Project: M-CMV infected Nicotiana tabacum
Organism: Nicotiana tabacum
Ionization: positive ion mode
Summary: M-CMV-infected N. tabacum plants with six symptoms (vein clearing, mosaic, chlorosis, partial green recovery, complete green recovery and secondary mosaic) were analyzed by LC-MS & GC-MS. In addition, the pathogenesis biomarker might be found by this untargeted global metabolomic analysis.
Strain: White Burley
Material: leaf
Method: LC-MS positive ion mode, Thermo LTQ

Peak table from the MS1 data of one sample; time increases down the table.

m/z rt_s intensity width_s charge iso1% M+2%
584.5 306 1.2e4 9 1 50 -
908.9 306 1.2e4 6 - - -
509.5 307 3.9e4 3 - - -
402.5 307 2.8e4 2 - - -
883.9 307 1.6e4 6 - - -
320.3 307 1.6e4 3 - - -
861.6 307 1.3e4 3 1 85 -
380.4 307 1.2e4 10 - - -
254.3 307 2.1e4 2 - - -
315.1 307 2.1e4 2 - - -
367.4 307 1.5e4 4 - - -
661.4 307 1.2e4 4 - - -
614.6 307 1.2e4 2 - - -
650.4 307 9.7e3 7 - - -
441.5 307 4.6e4 2 1 31 -
436.3 307 4.4e4 2 - - -
651.6 307 2.3e4 3 - - -
653.8 307 2.0e4 6 - - -
945.7 307 1.8e4 2 1 55 -
466.5 307 1.6e4 3 - - -
658.7 307 1.5e4 4 - - -
588.3 307 1.3e4 3 - - -
723.6 307 1.3e4 3 - - -
485.4 307 1.1e4 3 - - -
660.5 307 1.0e4 4 - - -
440.6 308 5.0e4 1 - - -
460.3 308 3.8e4 2 1 35 -
502.3 308 3.6e4 3 - - -
529.6 308 3.5e4 2 - - -
577.2 308 3.0e4 2 - - -
453.4 308 2.8e4 2 1 31 -
652.5 308 2.3e4 3 - - -
506.4 308 2.1e4 2 - - -
881.1 308 1.6e4 10 - - -
575.4 308 1.5e4 5 - - -
536.4 308 1.4e4 3 - - -
166.3 308 1.2e4 6 - - -
512.4 308 1.2e4 2 - - -
515.5 308 1.1e4 3 - - -
705.7 308 1.1e4 2 - - -
221.2 308 1.0e4 11 - - -
298.3 308 9.8e3 10 - - -
799.7 308 5.6e4 2 1 35 -
751.8 308 4.8e4 2 1 62 26
446.2 308 3.5e4 2 1 34 -
758.2 308 3.2e4 3 - - -
231.3 308 2.8e4 2 - - -
502.5 308 2.6e4 3 - - -
253.2 308 2.4e4 3 - - -
795.3 308 2.0e4 2 - - -
760.2 308 1.9e4 2 1 53 -
867.8 308 1.7e4 3 - - -
905.9 308 1.5e4 7 1 46 -
233.3 308 1.4e4 11 - - -
784.2 308 1.2e4 5 - - -
782.7 308 1.2e4 4 1 73 -
749.2 308 1.2e4 5 - - -
597.3 308 1.1e4 6 - - -
888.8 308 1.0e4 9 - - -
657.4 309 5.2e4 2 - - -
335.4 309 5.0e4 2 1 33 -
414.3 309 4.8e4 2 - - -
757.0 309 4.1e4 3 - - -
419.5 309 3.9e4 2 1 45 -
653.5 309 3.7e4 2 - - -
239.2 309 3.2e4 2 - - -
413.5 309 2.9e4 3 - - -
489.5 309 2.8e4 3 - - -
285.2 309 2.6e4 2 - - -
648.4 309 2.6e4 3 1 33 -
194.6 309 2.1e4 6 - - -
513.4 309 2.0e4 7 - - -
663.4 309 2.0e4 2 - - -
573.8 309 1.4e4 5 - - -
475.3 309 1.4e4 6 - - -
746.2 309 1.4e4 4 - - -
597.5 309 1.3e4 6 - - -
747.6 309 1.2e4 2 - - -
735.0 309 1.1e4 4 - - -
499.5 309 1.0e4 3 - - -
166.1 309 9.9e3 15 - - -
617.5 309 2.4e4 3 1 32 -
256.3 309 1.8e4 3 - - -
589.5 309 1.3e4 5 - - -
368.4 309 1.1e4 16 - - -
511.5 309 4.5e4 4 - - -
553.5 309 4.2e4 2 1 30 -
512.7 309 2.8e4 1 - - -
612.2 309 2.8e4 2 1 45 -
257.3 309 2.6e4 2 - - -
471.3 309 1.9e4 3 - - -
608.9 309 1.4e4 5 - - -
733.6 309 1.3e4 2 - - -
701.6 310 3.4e4 2 1 42 -
639.6 310 1.8e4 3 - - -
551.6 310 1.7e4 5 - - -
514.5 310 1.3e4 4 - - -
491.5 310 1.3e4 5 - - -
734.1 310 1.2e4 19 - - -
714.2 310 1.1e4 3 - - -
712.4 310 1.1e4 4 - - -
921.5 310 1.3e4 2 - - -
718.6 310 1.1e4 8 - - -
797.8 310 9.8e3 3 - - -
802.7 311 1.5e4 13 - - -
731.3 311 3.7e4 3 - - -
738.7 311 1.7e4 5 - - -
668.3 311 1.6e4 6 - - -
717.8 311 1.4e4 3 - - -
953.9 311 1.3e4 7 - - -
601.4 311 1.2e4 4 - - -
683.4 311 1.2e4 4 - - -
773.6 311 1.1e4 4 - - -
610.5 311 1.1e4 7 - - -
911.8 311 9.6e3 3 - - -
401.5 312 4.7e4 7 - - -
780.8 312 3.1e4 2 - - -
469.6 312 2.8e4 3 1 48 -
731.7 312 2.3e4 3 1 71 -
464.3 312 2.3e4 2 - - -
405.2 312 2.1e4 3 - - -
238.1 312 1.8e4 1 - - -
406.4 312 1.5e4 4 - - -
803.8 312 1.5e4 4 - - -
853.6 312 1.3e4 3 - - -
284.4 312 1.3e4 4 - - -
743.4 312 1.2e4 4 - - -
429.4 312 1.2e4 11 - - -
294.3 312 4.9e4 2 - - -
249.3 312 4.0e4 3 - - -
195.1 312 3.9e4 5 - - -
90.9 312 3.9e4 50 - - -
489.5 312 3.2e4 2 1 33 -
403.4 312 2.1e4 5 - - -
404.5 312 1.8e4 11 - - -
228.2 312 1.7e4 4 - - -
243.3 312 1.5e4 7 - - -
635.6 312 1.4e4 6 - - -
621.2 312 1.1e4 4 - - -
259.3 312 1.0e4 17 - - -
681.5 312 9.9e3 6 - - -
462.2 312 9.9e3 6 - - -
310.2 312 4.4e4 3 - - -
263.3 312 4.4e4 2 1 25 -
315.3 312 2.7e4 3 - - -
265.3 312 2.7e4 2 - - -
682.3 312 2.6e4 5 - - -
484.4 312 1.9e4 3 - - -
174.1 312 1.7e4 3 - - -
260.2 312 1.3e4 9 - - -
477.4 313 1.0e4 4 - - -
375.3 313 4.0e4 5 - - -
327.4 313 3.6e4 6 - - -
699.6 313 3.2e4 5 - - -
354.4 313 2.6e4 2 - - -
229.3 313 2.4e4 3 - - -
381.4 313 2.1e4 4 - - -
299.3 313 1.7e4 6 - - -
981.0 313 1.7e4 2 - - -
267.3 313 1.6e4 10 - - -
835.6 313 1.2e4 10 - - -
141.1 313 1.1e4 6 - - -
350.4 313 9.9e3 11 - - -
374.1 314 5.1e4 2 - - -
727.2 314 3.5e4 2 - - -
550.6 314 2.9e4 4 - - -
864.7 314 1.4e4 3 - - -
364.5 314 1.4e4 3 - - -
386.2 314 1.3e4 3 - - -
799.8 314 1.0e4 4 - - -
369.4 314 2.9e4 2 - - -
833.7 314 1.2e4 6 - - -
645.3 315 5.1e4 2 - - -
683.7 315 4.1e4 2 1 31 -
397.3 315 4.0e4 2 1 27 -
363.4 315 3.0e4 2 - - -
331.4 315 2.4e4 5 - - -
344.4 315 2.4e4 7 - - -
396.5 315 1.7e4 3 - - -
747.6 315 1.1e4 5 - - -
791.8 315 9.6e3 4 - - -
321.4 315 2.9e4 5 - - -
623.7 315 2.2e4 4 - - -
571.7 315 2.2e4 8 - - -
262.2 315 1.6e4 7 - - -
748.8 315 1.5e4 2 - - -
738.0 315 1.5e4 2 - - -
383.3 315 1.4e4 7 - - -
686.0 315 1.2e4 6 - - -
330.3 315 4.9e4 2 - - -
294.2 315 2.5e4 2 - - -
630.6 315 1.5e4 12 - - -
459.3 315 1.2e4 3 - - -
574.2 315 1.2e4 5 - - -
308.4 315 1.1e4 8 - - -
729.6 316 3.0e4 2 1 37 -
236.2 316 2.9e4 2 - - -
629.6 316 2.0e4 6 - - -
768.7 316 1.4e4 2 - - -
720.9 316 1.3e4 12 - - -
